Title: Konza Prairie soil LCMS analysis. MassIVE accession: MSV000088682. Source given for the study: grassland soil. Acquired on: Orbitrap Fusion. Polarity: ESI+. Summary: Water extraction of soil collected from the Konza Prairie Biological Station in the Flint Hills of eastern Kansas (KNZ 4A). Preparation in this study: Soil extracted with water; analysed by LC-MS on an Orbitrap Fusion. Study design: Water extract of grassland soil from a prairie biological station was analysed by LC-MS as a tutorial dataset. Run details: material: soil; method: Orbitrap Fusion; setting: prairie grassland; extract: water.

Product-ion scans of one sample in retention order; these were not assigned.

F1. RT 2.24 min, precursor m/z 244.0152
m/z: 121.0692 136.0946 150.1116 157.9869 165.9608 173.0186 173.9676 183.1016 183.8466 185.9842 189.9618 190.9255 193.1969 193.9255 195.9833 197.8303 207.9776 211.9683 213.9364 225.9330 229.9985 233.0414
int: 9 11 12 7 12 28 16 18 10 23 14 100 11 16 7 17 21 48 16 41 14 7

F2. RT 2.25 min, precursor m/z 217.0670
m/z: 101.8819 112.0220 128.9863 129.9661 133.1343 133.9210 140.9899 144.0103 144.9099 147.9390 155.0507 156.9074 159.0410 166.9718 169.0061 172.9879 180.9917 184.9945 186.9734 190.9384 199.1217 204.9610
int: 25 14 16 35 11 17 18 16 23 23 32 23 73 25 42 25 12 100 81 12 17 30

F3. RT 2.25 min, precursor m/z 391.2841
m/z: 56.9148 70.9993 148.9128 166.9425 186.9471 205.0381 271.9789 301.9706 307.9820 316.0176 319.1587 319.9943 321.8679 334.0581
int: 3 7 100 3 9 7 7 8 4 6 3 13 8 16

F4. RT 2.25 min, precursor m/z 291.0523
m/z: 147.9707 173.9818 183.9912 185.9324 200.1745 201.0485 202.0209 210.8767 213.9921 215.9240 219.1742 219.9634 220.9404 227.1397 231.9165 232.9680 234.0317 244.9199 254.8681 258.9524 272.8556 276.9209
int: 18 7 17 11 7 16 75 7 6 18 15 100 7 12 7 7 20 11 69 8 83 26

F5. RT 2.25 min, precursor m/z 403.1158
m/z: 262.7177 283.8630 287.9036 302.0623 305.9585 313.9407 315.9590 317.1659 319.9481 321.0559 321.8871 327.2348 328.2461 331.3118 332.0747 333.9079 334.9108 335.7787 340.8735 346.1107 349.9843 356.9419
int: 7 6 6 32 13 10 25 5 100 4 6 6 6 7 36 62 6 5 6 9 7 5

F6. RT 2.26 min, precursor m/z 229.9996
m/z: 106.9963 134.8897 137.0065 140.8625 142.9982 150.0352 153.1204 154.8246 158.0930 163.8382 165.8069 172.0636 172.9232 176.0842 176.9306 185.9282 190.9254 193.1582 193.9931 195.0153 201.9310 212.0506
int: 8 7 7 10 14 7 9 7 13 11 34 6 26 9 10 30 47 6 29 6 7 100

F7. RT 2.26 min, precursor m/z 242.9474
m/z: 143.1633 155.8722 172.8392 174.1204 182.0157 182.8680 184.9635 186.7916 187.8109 190.9270 194.2503 195.0219 196.8101 201.0263 210.1687 210.8630 212.1254 216.2309 223.0334 224.8568 225.8711 232.8367
int: 65 32 31 46 94 99 69 32 47 23 40 41 67 25 26 49 35 85 22 100 45 71

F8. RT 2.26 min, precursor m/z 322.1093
m/z: 172.9647 186.9497 189.0057 190.9596 203.0069 205.0100 207.0543 217.0197 219.1292 220.0669 220.9865 227.1126 228.1097 233.1465 233.9133 249.9094 259.9706 274.0366 275.9591 278.0949 292.0116 303.8149
int: 98 16 27 84 100 27 34 9 17 16 38 18 14 18 21 10 23 15 14 34 60 21

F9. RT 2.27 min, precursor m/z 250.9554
m/z: 161.0682 171.0317 172.8956 175.0416 178.2252 181.1164 183.0797 186.9419 188.0922 189.0644 191.1202 192.8954 193.9557 197.7947 202.9313 203.9802 205.0456 206.8838 218.9581 222.9489 232.7957 240.8548
int: 20 51 39 42 27 21 19 35 23 50 45 100 23 26 23 19 24 77 35 29 78 30

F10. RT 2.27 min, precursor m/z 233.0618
m/z: 111.9477 115.9435 129.9553 134.0020 135.0099 143.9620 144.9119 154.9591 158.0071 159.0397 162.8458 168.9287 170.9773 172.9550 175.9649 183.0250 186.9332 190.9190 200.9999 205.0547 215.0208 218.8614
int: 8 6 18 5 8 6 9 5 12 18 17 11 4 39 5 13 26 94 44 13 6 100

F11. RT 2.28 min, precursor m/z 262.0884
m/z: 129.9453 158.9736 168.9881 171.9678 172.8994 186.0360 187.0040 190.0055 190.9078 191.9654 199.9770 204.2287 205.0360 211.9835 213.9207 216.0014 225.9503 229.8973 233.9966 243.1852 243.9291 247.9445
int: 4 12 10 6 22 9 29 8 74 5 6 5 26 4 17 4 23 23 5 4 100 6

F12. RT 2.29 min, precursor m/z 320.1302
m/z: 158.9608 169.0127 186.9684 200.9799 204.9871 213.0703 216.2289 219.0508 227.0012 230.8000 232.9921 233.9608 243.9263 246.0742 248.9777 262.0839 271.7839 273.8900 283.8803 287.9360 301.9460 305.9892
int: 5 7 100 17 96 4 4 18 4 8 5 7 4 4 8 4 7 5 14 4 21 7

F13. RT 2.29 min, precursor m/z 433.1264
m/z: 99.0024 301.9926 305.9663 313.9661 318.0323 320.0289 329.9671 331.9281 334.1825 335.8228 339.9113 343.0915 344.0661 348.0997 349.9115 354.7717 358.0168 361.8894 370.8652 375.9738 400.8083 414.8686
int: 26 15 33 20 55 71 10 100 25 52 14 17 41 35 28 11 15 44 16 11 12 18

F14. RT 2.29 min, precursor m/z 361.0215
m/z: 187.0432 239.9600 240.9408 258.9008 264.7773 267.9254 271.9532 276.9166 277.8926 284.9395 285.8991 287.1509 287.9849 290.0407 290.9570 297.0791 300.8931 303.1013 304.0979 306.8699 321.0347 333.0614
int: 10 15 10 10 11 65 48 23 15 16 100 12 12 33 18 11 14 11 25 13 19 20

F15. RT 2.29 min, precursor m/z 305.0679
m/z: 197.9638 200.0319 201.9590 215.0217 215.9482 219.9615 225.0736 228.0608 229.9951 233.1905 234.0355 235.2189 240.8944 242.8364 246.0589 255.0405 258.8128 268.9744 272.9976 276.8762 286.9649 291.0078
int: 15 19 11 9 57 16 9 9 8 16 65 8 46 9 12 18 45 62 22 21 100 67

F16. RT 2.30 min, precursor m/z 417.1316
m/z: 262.9733 265.7216 270.0732 287.9966 298.0531 301.9734 313.0331 316.0434 319.3230 320.0256 320.8245 327.0573 328.1113 330.1702 333.9874 335.2433 340.9327 344.9486 346.0693 352.8049 381.0322 398.8740
int: 9 7 9 10 7 20 8 46 8 61 7 9 14 8 100 9 11 13 15 8 8 22

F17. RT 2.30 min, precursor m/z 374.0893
m/z: 241.0133 242.2639 254.0331 258.9640 262.9707 273.0567 277.0510 284.9281 287.1255 287.9068 290.8471 291.8999 298.0009 302.1281 302.9154 315.9289 319.9141 328.0681 329.8548 334.1306 335.0966 345.9994
int: 22 15 20 25 15 34 40 23 27 18 99 20 22 29 25 25 100 28 23 93 15 26

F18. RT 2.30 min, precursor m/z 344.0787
m/z: 219.1682 220.9155 225.0336 226.1530 227.0724 228.1589 229.9530 233.7341 238.8047 240.2504 241.0524 242.2252 247.2760 248.0470 249.1876 250.8186 253.2176 273.0462 286.9363 297.8910 315.9826 327.0288
int: 26 32 43 38 53 28 62 100 21 21 25 46 38 67 48 21 20 20 30 21 29 61

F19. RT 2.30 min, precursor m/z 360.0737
m/z: 245.2664 245.9315 258.8686 262.0853 263.0464 271.0568 272.9330 277.0021 284.7660 288.0281 289.1149 290.9847 297.8206 302.0793 302.9742 306.0037 314.1314 315.9786 319.9520 331.9625 334.1221 341.9751
int: 25 45 23 21 47 29 26 82 21 32 27 58 35 41 26 43 27 24 100 35 54 22

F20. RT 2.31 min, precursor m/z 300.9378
m/z: 212.0263 218.9402 219.8063 224.8055 226.1478 227.1830 228.2895 229.1355 230.0041 234.2067 236.2372 240.8691 242.7586 243.9302 248.8110 254.9666 258.8559 268.8896 272.9193 277.2437 282.8065 290.9609
int: 24 22 29 23 20 29 31 28 35 22 16 20 31 16 16 30 26 18 28 20 100 34

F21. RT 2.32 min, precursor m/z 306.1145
m/z: 169.0788 172.9761 187.0202 190.8618 198.9210 201.0350 202.0855 204.8493 215.9703 216.9292 219.0113 220.0616 229.9406 233.1581 233.9875 235.0067 241.8765 248.0187 259.9109 269.9076 288.0056 291.9355
int: 5 23 87 32 9 8 10 100 7 26 8 8 15 6 6 12 13 6 9 9 12 10

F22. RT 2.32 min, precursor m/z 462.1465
m/z: 91.0229 148.9998 166.8595 223.0798 224.8878 316.1863 320.0178 320.9967 324.9831 329.0978 334.1406 340.9482 342.9272 346.0611 346.9623 358.8906 360.8304 372.0352 400.0321 428.9283
int: 17 20 10 4 11 3 4 7 10 3 4 48 4 5 6 100 6 3 4 3

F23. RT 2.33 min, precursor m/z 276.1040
m/z: 158.9720 168.9239 172.9078 183.0167 186.0399 186.9924 190.9199 192.9046 201.0865 202.0250 203.9572 204.9586 213.9497 218.2509 219.0088 226.0016 229.9600 232.0545 243.2067 243.9494 258.0674 261.9524
int: 10 9 19 14 10 27 53 12 35 9 14 25 15 9 32 19 14 8 7 100 33 21

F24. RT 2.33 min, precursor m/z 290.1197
m/z: 130.0697 172.9891 183.0925 187.0576 190.9970 201.0765 201.8993 203.1049 214.0719 215.1144 216.0630 218.2528 218.9946 219.9348 225.9703 232.0029 232.9375 243.9312 253.8995 257.9401 261.8126 271.8004
int: 11 31 39 12 20 100 13 11 12 29 11 10 97 11 23 12 15 50 12 33 16 12

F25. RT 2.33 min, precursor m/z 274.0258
m/z: 172.9038 183.9390 186.1216 190.2328 190.9181 192.0469 192.9220 199.0711 201.9487 203.1542 205.1807 212.0921 213.9496 215.8295 216.9301 218.7907 220.0012 229.9851 230.9025 231.9205 244.0236 245.9114
int: 26 23 8 11 100 16 11 14 72 10 20 9 10 15 15 12 15 43 11 9 8 10

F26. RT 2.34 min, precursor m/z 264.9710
m/z: 162.9097 174.9583 185.1806 186.1746 189.0338 191.0244 192.9186 193.9586 195.0147 201.0729 202.9981 205.2483 206.9719 217.1219 218.9380 221.0161 228.9936 232.8546 236.9956 240.7909 247.0186 250.8257
int: 14 27 18 20 26 26 100 25 12 12 40 20 22 12 60 40 21 25 11 13 65 91

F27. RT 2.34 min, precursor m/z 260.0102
m/z: 172.9850 185.1520 190.9342 191.9871 193.0497 198.1980 201.1105 202.0248 204.2533 206.2246 209.7993 213.9517 214.8754 215.9059 218.9033 219.9277 229.9198 231.9990 241.9146 243.0032 245.9308 249.9897
int: 24 33 100 34 43 21 23 77 24 24 19 29 22 46 27 24 39 79 61 20 23 32

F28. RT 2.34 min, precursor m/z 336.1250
m/z: 172.9706 190.9544 202.9781 205.0288 216.9078 219.0188 220.1349 221.0235 226.0346 227.2141 233.9461 234.9785 241.1068 241.9900 255.9625 259.9833 273.9528 278.0449 291.2520 291.9981 305.9700 317.9367
int: 89 100 84 17 25 17 13 34 13 12 15 12 18 12 20 15 38 18 19 85 12 13

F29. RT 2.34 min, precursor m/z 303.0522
m/z: 185.2318 201.1548 201.9866 213.0932 214.1517 214.8298 218.8294 219.9107 227.8742 230.2028 231.1432 231.9884 234.2170 236.1495 237.2014 243.1601 245.7195 248.8569 252.2827 258.7825 284.9139 290.7717
int: 52 38 34 36 59 36 41 56 41 46 33 95 34 34 40 54 48 38 44 94 100 66

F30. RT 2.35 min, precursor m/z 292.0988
m/z: 172.9400 183.9967 186.9940 190.9916 201.8984 202.9717 204.1558 205.0334 215.9854 216.8869 219.9787 220.9842 227.8804 229.8725 233.8954 234.9377 241.8561 245.9168 247.8754 255.9303 259.9528 273.9286
int: 36 15 23 69 59 17 9 28 23 30 13 22 12 100 28 9 9 16 18 14 16 24

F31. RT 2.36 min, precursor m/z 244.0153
m/z: 144.9368 155.1144 155.9485 158.0490 162.1234 162.9955 171.8801 172.9860 183.1574 184.0198 186.1007 188.0177 190.1230 190.8941 197.9750 201.9736 207.9459 212.0480 213.9450 216.0078 225.9728 229.8253
int: 6 8 8 7 9 30 19 22 7 8 9 8 17 100 11 9 10 15 23 10 22 36

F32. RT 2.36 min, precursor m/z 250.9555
m/z: 144.9511 158.9779 162.9704 164.9126 171.1122 174.9156 188.9969 191.0891 192.1805 192.9392 193.9019 195.1041 197.9885 202.9998 205.2122 206.9576 214.8277 218.9995 220.9219 223.0001 232.8979 240.8132
int: 10 9 16 10 9 26 17 21 14 100 16 13 9 10 12 26 15 11 10 34 50 18

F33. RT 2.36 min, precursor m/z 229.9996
m/z: 135.0375 145.1342 152.9768 158.2076 162.9524 164.0110 165.9375 171.8080 173.0295 175.8727 177.0715 183.1440 183.8833 185.8513 189.1001 190.9875 194.0119 195.0058 197.8427 201.9579 211.9228 213.0396
int: 23 14 13 20 36 15 17 17 31 15 19 21 26 91 15 100 15 21 30 37 73 15

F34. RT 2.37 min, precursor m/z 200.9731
m/z: 138.9662 145.0198 154.8600 156.8843 162.9966 164.8681 172.9292 182.2119 182.8494 184.0154 187.1067 190.9259
int: 12 6 6 7 3 20 8 5 100 3 3 4

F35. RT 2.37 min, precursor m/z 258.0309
m/z: 162.8445 173.0060 177.1220 183.8085 185.9953 187.1646 190.1427 190.9974 192.2229 194.0262 195.9592 198.0721 199.9409 202.0413 203.9762 211.9540 213.9100 229.9554 240.0191 241.0062 243.9561 255.9237
int: 26 26 11 12 18 17 18 83 12 14 12 17 16 20 16 32 100 67 51 13 35 23

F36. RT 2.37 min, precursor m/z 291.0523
m/z: 184.0744 185.8281 190.8617 201.1714 202.0573 216.0471 217.1134 219.2278 219.9393 220.9102 229.0272 229.9936 230.7753 232.9203 233.9833 241.0329 244.9876 247.0017 254.9758 258.8930 272.9535 276.9767
int: 20 20 18 21 64 35 18 21 77 18 18 27 18 22 34 20 56 17 64 45 100 39

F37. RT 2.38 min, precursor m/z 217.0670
m/z: 84.9627 89.9672 130.0469 132.9499 133.9154 143.0789 144.9007 146.9454 148.0055 154.9862 156.9655 158.8992 159.8201 162.9886 166.9765 169.0198 172.8731 184.8123 186.9887 190.9827 198.7947 205.0890
int: 29 17 22 16 26 18 53 25 27 55 24 50 23 17 22 34 65 100 32 36 24 21

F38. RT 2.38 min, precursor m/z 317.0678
m/z: 212.7992 219.0782 220.0060 221.1313 228.7469 229.9966 232.0050 241.0711 243.0719 245.7983 254.9556 256.0046 258.8984 269.0233 271.0174 272.9248 284.8145 286.9610 288.9311 291.0268 298.9687 302.7603
int: 37 31 35 27 27 54 57 45 38 30 55 38 100 28 55 89 27 47 43 65 74 76

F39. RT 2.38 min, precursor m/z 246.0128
m/z: 150.9098 162.9034 164.9968 173.0231 174.0568 174.9479 177.9883 179.1592 180.0947 188.8318 190.9805 192.0304 193.0310 199.1784 201.1156 201.9323 202.9428 215.9110 218.9929 219.9700 227.9971 231.8793
int: 20 27 29 22 24 24 26 20 27 42 83 30 100 21 60 69 37 22 93 61 53 42

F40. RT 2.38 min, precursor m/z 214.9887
m/z: 104.8832 129.9881 134.9450 138.9245 144.0639 144.9183 148.0991 155.0635 162.0685 162.9758 164.7966 167.0049 169.0726 173.1173 182.8772 190.8838 197.0456
int: 4 5 4 10 5 9 4 4 7 9 24 9 4 4 100 5 12

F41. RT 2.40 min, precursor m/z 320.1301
m/z: 187.0189 201.0356 201.9578 204.1235 204.9562 219.0086 229.9370 230.9648 231.9444 240.9004 241.8786 244.0601 246.0282 247.9651 248.8752 259.8904 261.9881 274.0542 283.7663 291.8728 301.8572 305.9698
int: 95 94 24 19 100 58 45 44 17 25 46 19 21 19 22 54 22 19 34 23 50 18

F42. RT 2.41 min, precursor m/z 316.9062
m/z: 221.2729 227.9594 231.0998 232.0537 240.9278 243.0211 246.0400 254.8748 256.9085 258.1892 258.9122 259.8872 273.0104 274.9549 279.0314 280.9384 284.9722 287.0471 288.8837 290.8754 298.9108 302.9842
int: 34 63 31 53 84 56 43 73 100 44 100 37 88 39 36 50 45 30 56 63 83 49

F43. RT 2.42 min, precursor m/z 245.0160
m/z: 144.1085 144.9300 156.9901 160.0079 161.9396 162.9175 172.8208 178.9505 182.9965 184.1970 185.0456 186.8922 190.9200 192.0194 197.0186 198.9953 201.0858 201.9536 217.0442 219.0314 226.9193 230.9431
int: 29 61 27 28 24 31 38 33 25 22 46 21 71 80 30 29 90 100 25 34 39 62

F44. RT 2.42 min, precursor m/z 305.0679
m/z: 214.9986 215.9592 219.0061 228.9750 229.9662 230.9143 233.9175 240.8937 242.9686 245.8556 246.9094 247.9884 248.9377 258.1547 258.8446 259.8624 260.8917 269.0403 272.9877 277.0291 286.9722 290.9495
int: 5 11 6 6 8 15 8 100 9 8 7 7 6 11 76 6 12 11 7 8 28 14

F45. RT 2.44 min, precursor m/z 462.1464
m/z: 90.9985 148.9170 166.9752 223.1423 224.9386 324.9101 329.1151 340.9490 342.0994 342.8630 346.0092 356.0378 358.8620 360.0035 369.8850 371.8004 373.7718 399.9922 401.7047 429.1869
int: 13 22 10 5 8 10 5 41 3 4 3 4 100 4 3 4 4 5 4 4

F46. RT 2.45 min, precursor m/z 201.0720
m/z: 69.9178 80.9398 95.0018 135.0281 138.8521 144.0647 144.9156 154.8485 157.0408 164.9782 169.0026 172.9272 182.9682 186.9918 190.9384
int: 4 4 4 3 16 5 7 13 14 19 7 11 100 4 5

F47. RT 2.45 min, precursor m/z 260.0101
m/z: 164.0981 170.9050 186.0159 188.0359 188.8163 191.0068 192.9179 197.8249 200.0839 201.0270 202.0459 206.8618 214.0547 215.9187 217.9247 218.9933 220.0523 227.9850 231.8192 241.9449 245.8972 250.0314
int: 14 12 12 17 100 34 14 20 15 13 41 50 21 36 12 22 13 14 39 60 22 13

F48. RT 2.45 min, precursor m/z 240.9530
m/z: 85.0218 95.0175 107.0309 148.9301 158.9655 163.0518 166.9608 173.8133 176.8574 179.9243 188.9551 190.9151 193.0516 194.9635 195.9142 197.1811 204.9860 208.8285 213.0046 222.9395 226.9783 230.8522
int: 11 12 13 9 10 11 9 11 8 9 8 10 8 22 12 17 15 16 12 100 10 9

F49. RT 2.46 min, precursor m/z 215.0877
m/z: 84.0091 130.0373 134.8878 138.9407 143.1067 144.9289 152.9091 155.0047 156.9135 158.8302 162.0664 163.0024 164.9215 167.1267 168.9597 172.8419 182.8655 184.0130 184.9232 187.1378 190.9436 196.9881
int: 15 6 5 7 5 13 4 5 8 9 6 6 18 5 11 12 100 5 6 5 7 15

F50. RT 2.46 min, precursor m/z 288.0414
m/z: 159.8552 191.0004 201.9406 203.0894 211.9995 214.0676 221.1186 228.0101 230.0052 230.9997 231.9420 233.9735 241.9056 243.0538 243.9641 245.9969 255.8703 259.7954 267.9762 269.8896 273.9156 285.9598
int: 25 92 38 17 24 23 23 25 81 33 52 18 100 21 30 17 59 58 23 83 34 19

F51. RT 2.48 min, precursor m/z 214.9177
m/z: 83.9911 95.0059 108.9185 129.9590 132.9284 134.8365 142.9397 144.9744 154.8578 161.0430 168.9804 171.1202 173.0244 178.8226 180.0791 182.8530 185.9893 187.0827 191.0576 196.9575 198.0285 200.7958
int: 34 7 7 6 11 10 9 16 12 9 12 7 12 11 11 100 7 12 9 30 21 17

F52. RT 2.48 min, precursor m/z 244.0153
m/z: 69.9322 149.1568 162.9209 171.9335 172.9170 174.1757 177.1184 183.1115 184.0300 190.8480 191.8207 195.0071 199.9944 200.8422 202.0446 205.1258 213.8602 215.8850 226.0498 229.8820 232.0286 244.0152
int: 18 19 17 15 29 15 15 34 42 100 15 17 27 21 33 24 23 34 42 65 20 68

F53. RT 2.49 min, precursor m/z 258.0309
m/z: 142.1113 160.0382 160.8999 162.9023 177.8499 184.1270 184.9626 190.8745 200.0136 202.1856 204.8725 211.8765 214.0067 214.7930 216.1419 221.9067 223.0895 226.0378 229.9547 239.9118 243.9922 255.9289
int: 20 30 31 31 20 28 19 44 31 29 27 46 100 26 26 20 25 26 61 57 41 22

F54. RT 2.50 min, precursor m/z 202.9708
m/z: 69.9752 70.9923 84.9429 116.9333 129.0945 130.9922 132.8643 138.9458 144.9908 155.0042 158.0445 160.8837 163.8327 166.9607 170.9535 172.0878 172.9942 174.1632 175.0757 184.9832 190.9476 192.9684
int: 69 31 23 15 15 8 13 10 17 15 8 44 9 15 9 10 15 16 52 100 19 18

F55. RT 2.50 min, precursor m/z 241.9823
m/z: 69.9203 141.9543 151.0514 160.9396 162.8363 164.9160 174.8951 176.1261 183.0401 184.8894 186.2127 191.1671 191.8701 196.1212 198.0560 200.8091 205.9079 207.1120 208.1044 210.7508 212.2503 224.0170
int: 25 22 24 22 20 48 50 32 42 33 24 23 45 26 34 48 66 33 25 46 25 100

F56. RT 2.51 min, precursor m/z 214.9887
m/z: 83.9661 84.8834 95.1276 108.8893 132.8275 134.8553 143.1683 144.9931 151.0302 154.8891 158.8191 161.0651 162.9946 164.8566 172.9275 176.9429 182.8550 187.0401 188.1867 196.9988 201.0332 214.9847
int: 30 15 13 8 16 8 12 10 11 12 21 16 15 13 12 14 100 18 8 10 14 20

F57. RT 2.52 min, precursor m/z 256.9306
m/z: 141.8892 150.8411 159.1413 159.9755 177.0021 178.0257 183.8017 184.9660 186.0302 188.1277 196.2274 197.2198 198.1519 201.0115 207.9437 215.1891 217.1359 224.9932 228.8081 230.8708 238.9179 246.9470
int: 34 13 18 100 22 27 13 14 12 17 13 16 13 21 12 13 12 36 27 17 20 20

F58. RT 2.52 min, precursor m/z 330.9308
m/z: 206.9510 216.0133 216.8598 228.1008 232.9769 233.9804 234.7710 240.7389 241.9611 242.9439 249.7602 255.1674 256.2553 258.9593 269.0298 270.9893 272.8221 286.9980 294.9336 298.8863 303.0684 312.9956
int: 18 24 100 20 19 27 22 28 24 30 18 20 32 24 23 18 32 21 21 22 19 43

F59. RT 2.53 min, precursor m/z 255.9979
m/z: 159.9273 168.8632 172.0550 177.1630 181.1963 182.8563 185.1950 188.7875 191.9494 196.0866 204.9251 211.0702 212.0021 216.2669 217.2066 219.8317 221.0154 223.8967 227.1218 228.0505 237.8518 239.2360
int: 84 45 66 91 55 74 58 44 43 64 94 45 64 60 52 57 100 78 55 88 90 78

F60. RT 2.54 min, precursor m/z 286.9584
m/z: 69.9808 153.9293 171.9230 189.0091 189.9169 208.0590 213.0736 214.1386 215.0146 216.1938 219.0701 225.0255 226.9830 231.0689 234.2977 237.0815 240.9545 251.0833 255.0450 258.8929 269.0387 272.9278
int: 19 21 32 30 87 31 19 17 17 21 25 25 20 23 26 28 77 19 38 39 100 63
